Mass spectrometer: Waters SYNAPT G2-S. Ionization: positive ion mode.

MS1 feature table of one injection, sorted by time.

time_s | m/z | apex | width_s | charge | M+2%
609 | 752.628 | 5.8e2 | 56 | - | -
609 | 290.138 | 5.6e2 | 15 | - | -
609 | 385.122 | 4.3e2 | 15 | - | -
609 | 262.075 | 4.1e2 | 18 | - | -
609 | 348.065 | 4.1e2 | 28 | - | -
610 | 175.131 | 6.9e2 | 62 | - | -
610 | 347.070 | 6.2e2 | 51 | - | -
610 | 297.139 | 6.1e2 | 26 | - | -
610 | 415.166 | 5.4e2 | 14 | - | -
610 | 482.397 | 4.9e2 | 15 | - | -
611 | 532.236 | 7.5e2 | 50 | - | -
611 | 306.043 | 7.2e2 | 24 | - | -
611 | 313.153 | 6.0e2 | 20 | - | -
611 | 580.288 | 5.9e2 | 122 | - | -
611 | 421.234 | 5.8e2 | 5 | - | -
611 | 444.271 | 5.8e2 | 36 | - | -
611 | 390.163 | 5.7e2 | 50 | - | -
611 | 292.118 | 5.4e2 | 8 | - | -
611 | 643.259 | 4.8e2 | 28 | - | -
611 | 490.152 | 4.6e2 | 8 | - | -
612 | 276.103 | 1.1e3 | 50 | - | -
612 | 305.063 | 8.3e2 | 15 | - | -
612 | 359.234 | 6.6e2 | 30 | - | -
612 | 307.126 | 4.5e2 | 28 | - | -
613 | 643.264 | 8.4e2 | 13 | - | -
613 | 612.166 | 6.6e2 | 6 | - | -
613 | 394.242 | 5.7e2 | 18 | - | -
613 | 264.082 | 4.3e2 | 8 | - | -
615 | 317.080 | 8.4e2 | 36 | - | -
615 | 269.298 | 4.7e2 | 9 | - | -
615 | 516.535 | 4.3e2 | 13 | - | -
617 | 415.076 | 8.9e2 | 28 | - | -
617 | 772.342 | 7.1e2 | 44 | - | -
617 | 334.067 | 5.1e2 | 26 | - | -
617 | 348.089 | 4.7e2 | 15 | - | -
617 | 206.080 | 4.5e2 | 32 | - | -
617 | 203.033 | 4.2e2 | 19 | - | -
617 | 183.082 | 4.0e2 | 19 | - | -
618 | 361.138 | 7.0e2 | 20 | - | -
618 | 277.100 | 5.1e2 | 11 | - | -
618 | 314.139 | 3.9e2 | 7 | - | -
619 | 329.109 | 5.8e2 | 10 | - | -
619 | 471.133 | 4.8e2 | 15 | - | -
619 | 266.138 | 4.6e2 | 22 | - | -
620 | 281.047 | 6.2e2 | 92 | - | -
620 | 695.620 | 5.9e2 | 44 | - | -
620 | 306.302 | 4.9e2 | 60 | - | -
621 | 305.112 | 7.4e2 | 28 | - | -
621 | 306.055 | 5.6e2 | 22 | - | -
621 | 189.055 | 4.7e2 | 7 | - | -
621 | 418.106 | 4.6e2 | 41 | - | -
622 | 600.460 | 7.8e2 | 19 | - | -
622 | 745.342 | 5.7e2 | 35 | - | -
622 | 378.093 | 5.4e2 | 10 | - | -
622 | 313.104 | 5.0e2 | 14 | - | -
622 | 215.070 | 4.4e2 | 21 | - | -
622 | 537.157 | 4.1e2 | 9 | - | -
623 | 816.378 | 5.8e2 | 21 | - | -
623 | 366.188 | 4.2e2 | 9 | - | -
624 | 517.164 | 1.1e3 | 133 | - | -
624 | 374.121 | 7.3e2 | 33 | - | -
624 | 313.156 | 5.3e2 | 13 | - | -
624 | 526.423 | 5.0e2 | 45 | - | -
624 | 739.617 | 4.6e2 | 20 | - | -
624 | 230.046 | 4.3e2 | 69 | - | -
624 | 288.122 | 4.2e2 | 12 | - | -
624 | 433.157 | 4.0e2 | 16 | - | -
625 | 416.150 | 5.3e2 | 14 | - | -
625 | 269.300 | 5.3e2 | 17 | - | -
625 | 277.101 | 4.7e2 | 13 | - | -
625 | 415.031 | 4.1e2 | 15 | - | -
626 | 416.148 | 7.8e2 | 54 | - | -
626 | 317.100 | 6.0e2 | 50 | - | -
626 | 290.085 | 5.4e2 | 8 | - | -
626 | 337.230 | 4.4e2 | 34 | - | -
626 | 333.111 | 4.2e2 | 38 | - | -
626 | 352.104 | 4.1e2 | 10 | - | -
627 | 472.167 | 7.3e2 | 20 | - | -
627 | 356.111 | 6.0e2 | 45 | - | -
627 | 333.092 | 5.5e2 | 16 | - | -
627 | 205.050 | 5.5e2 | 6 | - | -
627 | 103.074 | 5.0e2 | 113 | - | -
627 | 395.190 | 4.6e2 | 31 | - | -
627 | 572.230 | 4.4e2 | 10 | - | -
628 | 413.260 | 5.9e2 | 116 | - | -
628 | 122.058 | 5.4e2 | 172 | - | -
628 | 455.159 | 5.0e2 | 39 | - | -
628 | 186.071 | 4.2e2 | 7 | - | -
631 | 577.238 | 4.6e2 | 14 | - | -
631 | 433.175 | 4.4e2 | 83 | - | -
631 | 485.199 | 4.2e2 | 64 | - | -
631 | 418.237 | 4.0e2 | 11 | - | -
632 | 291.066 | 6.3e2 | 8 | - | -
632 | 471.170 | 5.8e2 | 25 | - | -
632 | 351.151 | 4.8e2 | 48 | - | -
632 | 385.125 | 4.6e2 | 24 | - | -
633 | 361.121 | 9.9e2 | 27 | - | -
633 | 332.052 | 8.6e2 | 10 | - | -
633 | 387.086 | 6.8e2 | 7 | - | -
633 | 306.047 | 6.7e2 | 16 | - | -
633 | 225.093 | 6.5e2 | 35 | - | -
633 | 405.093 | 5.5e2 | 13 | - | -
633 | 352.107 | 5.2e2 | 12 | - | -
633 | 234.112 | 5.0e2 | 11 | - | -
633 | 300.083 | 4.9e2 | 26 | - | -
633 | 421.237 | 4.8e2 | 26 | - | -
633 | 429.085 | 4.6e2 | 12 | - | -
633 | 308.183 | 4.5e2 | 33 | - | -
633 | 221.085 | 4.0e2 | 15 | - | -
634 | 197.078 | 6.3e2 | 10 | - | -
634 | 371.107 | 5.2e2 | 35 | - | -
634 | 507.273 | 4.9e2 | 47 | - | -
634 | 269.300 | 4.3e2 | 7 | - | -
635 | 353.211 | 7.1e2 | 18 | - | -
635 | 409.177 | 5.8e2 | 15 | - | -
636 | 401.098 | 4.2e2 | 9 | - | -
637 | 309.143 | 5.3e2 | 18 | - | -
637 | 336.216 | 4.3e2 | 24 | - | -
637 | 399.245 | 4.1e2 | 32 | - | -
638 | 183.083 | 4.6e2 | 5 | - | -
638 | 766.635 | 4.3e2 | 23 | - | -
639 | 588.201 | 6.2e2 | 81 | - | -
639 | 349.132 | 4.8e2 | 20 | - | -
640 | 400.165 | 4.4e2 | 9 | - | -
640 | 167.035 | 4.3e2 | 19 | - | -
640 | 643.262 | 4.1e2 | 19 | - | -
641 | 559.237 | 6.6e2 | 39 | - | -
641 | 361.115 | 5.3e2 | 12 | - | -
642 | 277.114 | 7.5e2 | 17 | - | -
642 | 361.139 | 6.3e2 | 22 | - | -
643 | 415.168 | 7.1e2 | 16 | - | -
643 | 516.534 | 5.8e2 | 23 | - | -
643 | 474.180 | 5.1e2 | 91 | - | -
643 | 233.064 | 4.9e2 | 11 | - | -
643 | 347.131 | 4.3e2 | 5 | - | -
643 | 170.127 | 4.3e2 | 8 | - | -
644 | 225.093 | 6.6e2 | 54 | - | -
644 | 674.306 | 6.2e2 | 41 | 1 | -
644 | 550.245 | 5.9e2 | 37 | - | -
644 | 296.129 | 5.1e2 | 24 | - | -
644 | 356.113 | 4.5e2 | 11 | - | -
644 | 190.141 | 4.1e2 | 29 | - | -
644 | 741.298 | 4.0e2 | 14 | - | -
645 | 347.070 | 6.1e2 | 39 | - | -
645 | 366.153 | 5.9e2 | 21 | - | -
645 | 328.353 | 4.8e2 | 20 | - | -
647 | 701.307 | 7.3e2 | 131 | - | -
647 | 137.058 | 5.1e2 | 10 | - | -
647 | 337.230 | 4.4e2 | 20 | - | -
647 | 763.206 | 4.4e2 | 18 | - | -
647 | 464.224 | 4.3e2 | 7 | - | -
648 | 557.217 | 5.1e2 | 69 | - | -
648 | 228.086 | 4.2e2 | 39 | - | -
649 | 355.066 | 5.3e2 | 23 | - | -
649 | 292.117 | 4.1e2 | 36 | - | -
650 | 327.082 | 4.6e2 | 11 | - | -
650 | 394.243 | 4.1e2 | 20 | - | -
651 | 611.178 | 1.1e3 | 8 | - | -
651 | 332.054 | 1.0e3 | 7 | - | -
651 | 444.173 | 6.2e2 | 70 | - | -
652 | 363.304 | 4.3e2 | 29 | - | -
652 | 277.100 | 4.1e2 | 49 | - | -
653 | 401.097 | 4.2e2 | 28 | - | -
653 | 486.182 | 4.2e2 | 21 | - | -
654 | 385.123 | 4.5e2 | 26 | - | -
654 | 366.153 | 4.4e2 | 16 | - | -
654 | 172.040 | 4.2e2 | 23 | - | -
654 | 537.158 | 4.0e2 | 36 | - | -
655 | 269.299 | 4.8e2 | 23 | - | -
655 | 635.300 | 4.6e2 | 6 | - | -
655 | 203.033 | 4.1e2 | 11 | - | -
655 | 723.648 | 4.0e2 | 8 | - | -
657 | 236.087 | 7.6e2 | 40 | - | -
657 | 475.128 | 4.3e2 | 12 | - | -
658 | 150.027 | 7.5e2 | 5 | - | -
658 | 328.153 | 7.4e2 | 5 | - | -
658 | 351.086 | 5.1e2 | 25 | - | -
658 | 124.074 | 4.1e2 | 20 | - | -
659 | 362.122 | 5.8e2 | 8 | - | -
659 | 429.233 | 4.3e2 | 25 | - | -
663 | 349.324 | 4.6e2 | 30 | - | -
663 | 348.091 | 4.5e2 | 11 | - | -
663 | 379.143 | 4.3e2 | 14 | - | -
663 | 300.083 | 4.3e2 | 28 | - | -
663 | 378.093 | 4.2e2 | 33 | - | -
664 | 361.117 | 9.6e2 | 19 | - | -
664 | 378.189 | 7.3e2 | 57 | - | -
664 | 316.116 | 5.1e2 | 76 | - | -
664 | 486.112 | 4.9e2 | 63 | - | -
664 | 614.475 | 4.0e2 | 26 | - | -
664 | 186.071 | 4.0e2 | 6 | - | -
665 | 375.208 | 6.0e2 | 84 | - | -
665 | 214.087 | 5.2e2 | 20 | - | -
665 | 490.154 | 4.9e2 | 70 | - | -
665 | 635.300 | 4.8e2 | 29 | 2 | -
666 | 346.199 | 6.1e2 | 32 | - | -
666 | 644.485 | 5.4e2 | 75 | - | -
666 | 374.119 | 4.9e2 | 20 | - | -
666 | 306.051 | 4.8e2 | 16 | - | -
666 | 405.100 | 4.6e2 | 14 | - | -
